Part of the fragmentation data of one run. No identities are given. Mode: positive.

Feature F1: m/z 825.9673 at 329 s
306.1447 ... 0.21
372.1786 ... 0.18
434.2401 ... 1.00
547.3271 ... 0.39
646.3900 ... 0.25
739.4088 ... 0.19
759.4730 ... 0.32
817.9541 ... 0.18
822.4867 ... 0.20
825.9716 ... 1.00

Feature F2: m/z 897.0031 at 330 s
519.2123 ... 0.11
576.3232 ... 0.27
689.3956 ... 0.20
788.4805 ... 0.11
816.9693 ... 0.20
817.4642 ... 0.13
852.4662 ... 0.11
852.9932 ... 0.11
893.4447 ... 0.11
896.9987 ... 1.00

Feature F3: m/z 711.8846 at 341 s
129.1026 ... 0.18
323.1512 ... 0.17
466.2716 ... 0.18
466.7686 ... 0.21
657.3371 ... 0.20
696.3737 ... 0.39
700.6309 ... 0.82
700.8771 ... 1.00
701.1425 ... 0.33
701.3777 ... 0.48

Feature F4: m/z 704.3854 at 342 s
120.0800 ... 0.09
129.0999 ... 0.05
184.0716 ... 1.00
185.0763 ... 0.06
187.1038 ... 0.05
339.2853 ... 0.06
679.0366 ... 0.04
693.3825 ... 0.04
701.4385 ... 0.05
704.3842 ... 0.32

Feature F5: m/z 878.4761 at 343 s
129.1036 ... 0.26
166.0870 ... 0.23
294.1790 ... 1.00
295.1859 ... 0.28
407.2712 ... 0.27
739.8356 ... 0.29
796.8865 ... 0.24
806.4755 ... 0.25
825.4294 ... 0.27
825.7669 ... 0.36

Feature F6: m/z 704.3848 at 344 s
184.0725 ... 1.00
185.0798 ... 0.08
217.1370 ... 0.08
339.2867 ... 0.15
340.2961 ... 0.08
364.2581 ... 0.06
646.5436 ... 0.05
659.3257 ... 0.06
701.1389 ... 0.07
704.3829 ... 0.15

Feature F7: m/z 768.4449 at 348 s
187.1435 ... 0.19
215.1393 ... 0.25
272.1598 ... 0.29
393.2226 ... 0.27
403.2035 ... 0.28
516.2795 ... 0.35
619.3912 ... 0.31
650.3887 ... 0.20
724.4210 ... 0.15
768.4465 ... 1.00

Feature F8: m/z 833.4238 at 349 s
129.1018 ... 0.19
136.0745 ... 0.85
203.1023 ... 0.47
253.1174 ... 1.00
453.2280 ... 0.20
490.2806 ... 0.19
666.4061 ... 0.19
667.7819 ... 0.30
717.3214 ... 0.46
737.7112 ... 0.19

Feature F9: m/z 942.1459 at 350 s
136.0753 ... 0.39
221.0784 ... 0.13
230.1111 ... 0.18
253.1183 ... 1.00
254.1187 ... 0.48
366.1364 ... 0.14
453.2325 ... 0.19
657.2202 ... 0.21
816.4846 ... 0.16
851.7635 ... 0.16

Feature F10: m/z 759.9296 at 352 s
166.0869 ... 0.24
168.0645 ... 0.27
184.0729 ... 1.00
204.0861 ... 0.50
274.0912 ... 0.65
275.0969 ... 0.15
292.1010 ... 0.28
366.1397 ... 0.34
520.4986 ... 0.21
521.5036 ... 0.21

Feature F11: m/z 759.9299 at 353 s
104.0535 ... 0.15
166.0838 ... 0.19
168.0643 ... 0.18
184.0729 ... 0.77
204.0886 ... 0.32
205.0865 ... 0.20
264.2708 ... 0.16
274.0900 ... 1.00
366.1375 ... 0.84
520.5056 ... 0.24

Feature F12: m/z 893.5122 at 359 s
229.1557 ... 1.00
230.1585 ... 0.21
629.5422 ... 0.17
630.5452 ... 0.17
631.5695 ... 0.10
698.4099 ... 0.10
735.9146 ... 0.10
848.9643 ... 0.12
849.4688 ... 0.22
869.5056 ... 0.10

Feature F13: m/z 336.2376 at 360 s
84.0824 ... 0.12
86.0983 ... 0.11
129.1021 ... 1.00
186.1246 ... 0.21
198.1233 ... 0.06
211.2025 ... 0.08
243.1387 ... 0.06
270.1811 ... 0.07
281.1897 ... 0.07
316.2823 ... 0.07

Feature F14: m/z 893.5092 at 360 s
229.1555 ... 1.00
585.3235 ... 0.13
629.5623 ... 0.10
630.5569 ... 0.15
698.4044 ... 0.10
848.9678 ... 0.11
849.0052 ... 0.11
849.4988 ... 0.09
868.5157 ... 0.17
869.5129 ... 0.15

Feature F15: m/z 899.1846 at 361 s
229.1537 ... 1.00
230.1540 ... 0.21
585.3222 ... 0.15
625.5140 ... 0.10
627.5280 ... 0.13
640.3715 ... 0.21
641.3712 ... 0.10
727.3752 ... 0.10
868.5168 ... 0.19
893.1760 ... 0.18

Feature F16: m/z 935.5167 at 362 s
86.0999 ... 0.10
109.0605 ... 0.09
217.1172 ... 1.00
637.9913 ... 0.10
655.5691 ... 0.10
845.4349 ... 0.12
854.7582 ... 0.10
924.6935 ... 0.10
932.4645 ... 0.15
933.1709 ... 0.09

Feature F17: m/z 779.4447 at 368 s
184.0726 ... 0.18
234.1077 ... 0.18
245.1351 ... 0.17
361.2721 ... 0.19
367.1775 ... 0.15
389.3067 ... 0.17
416.2129 ... 0.13
418.3040 ... 0.12
437.1940 ... 1.00
438.2011 ... 0.26

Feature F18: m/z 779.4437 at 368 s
184.0719 ... 0.32
217.1323 ... 0.15
346.1750 ... 0.13
361.2739 ... 0.31
366.1293 ... 0.12
367.1773 ... 0.10
389.2984 ... 0.15
392.2899 ... 0.18
415.2098 ... 0.22
437.1932 ... 1.00

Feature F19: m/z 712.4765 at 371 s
109.1028 ... 0.02
119.0810 ... 0.02
250.2553 ... 0.07
280.2622 ... 1.00
281.2669 ... 0.17
298.2744 ... 0.10
437.1898 ... 0.10
438.1985 ... 0.02

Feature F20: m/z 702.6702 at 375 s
184.0725 ... 1.00
185.0749 ... 0.04
273.1078 ... 0.04
337.2697 ... 0.05
338.2764 ... 0.05
339.2917 ... 0.12
364.2671 ... 0.04
386.1889 ... 0.06
561.5267 ... 0.04
659.3089 ... 0.07

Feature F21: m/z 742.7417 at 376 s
184.0725 ... 1.00
277.1525 ... 0.14
363.2947 ... 0.12
415.2169 ... 0.12
485.2871 ... 0.11
603.5364 ... 0.51
604.5373 ... 0.16
605.5512 ... 0.61
691.3779 ... 0.14
707.3715 ... 0.11

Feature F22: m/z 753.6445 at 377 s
136.0738 ... 0.39
187.1415 ... 0.19
283.1259 ... 0.42
284.1287 ... 0.18
343.1981 ... 0.23
361.2728 ... 1.00
362.2807 ... 0.36
392.2915 ... 0.38
611.5351 ... 0.40
612.5458 ... 0.17

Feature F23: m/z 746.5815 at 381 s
168.0648 ... 0.02
184.0731 ... 1.00
185.0723 ... 0.02
186.0785 ... 0.03
267.2691 ... 0.03
437.1942 ... 0.02
603.5347 ... 0.07
605.5505 ... 0.36
606.5544 ... 0.14
607.5559 ... 0.05

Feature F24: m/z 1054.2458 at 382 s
261.1135 ... 0.02
341.1485 ... 0.03
358.1704 ... 1.00
358.2487 ... 0.02
359.1740 ... 0.20
360.1786 ... 0.02
471.2531 ... 0.09
584.3295 ... 0.04
1054.2438 ... 0.13

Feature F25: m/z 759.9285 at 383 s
167.0351 ... 0.11
184.0729 ... 1.00
204.0854 ... 0.27
264.2649 ... 0.20
274.0930 ... 0.62
292.1018 ... 0.19
366.1402 ... 0.51
520.5073 ... 0.33
521.5112 ... 0.13
577.5143 ... 0.18

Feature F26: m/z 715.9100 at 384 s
87.0555 ... 0.06
184.0735 ... 0.23
215.1469 ... 0.10
337.2883 ... 0.09
339.2867 ... 0.11
340.2878 ... 0.08
378.2765 ... 0.06
437.1945 ... 0.30
577.5189 ... 0.14
715.9092 ... 1.00

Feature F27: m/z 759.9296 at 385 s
168.0639 ... 0.15
184.0724 ... 1.00
185.0789 ... 0.16
204.0867 ... 0.34
274.0902 ... 0.63
292.1030 ... 0.30
366.1388 ... 0.43
520.5093 ... 0.31
521.5123 ... 0.29
657.2282 ... 0.18

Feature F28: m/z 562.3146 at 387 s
162.0204 ... 0.32
226.2516 ... 0.18
241.1970 ... 0.12
284.2424 ... 1.00
285.2426 ... 0.29
330.2454 ... 0.45
370.2399 ... 0.51
387.2645 ... 0.30
388.2557 ... 0.15
415.2568 ... 0.19

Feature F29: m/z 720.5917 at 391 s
184.0727 ... 1.00
185.0751 ... 0.09
200.1031 ... 0.13
201.1001 ... 0.05
268.2256 ... 0.10
339.2639 ... 0.20
356.2963 ... 0.07
577.5123 ... 0.08
578.5218 ... 0.07
720.5925 ... 0.10

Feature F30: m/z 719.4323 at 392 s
184.0731 ... 1.00
185.0752 ... 0.07
200.1027 ... 0.23
248.1409 ... 0.04
253.1174 ... 0.04
268.2248 ... 0.12
339.2629 ... 0.13
340.2644 ... 0.05
356.2892 ... 0.11
577.5187 ... 0.04

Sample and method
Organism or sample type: Homo sapiens
Acquired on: maXis
Material: sputum
Method: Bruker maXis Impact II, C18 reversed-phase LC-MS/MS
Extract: ethyl acetate and methanol
Clinical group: cystic fibrosis
Dataset: Longitudinal CF Sputum Samples
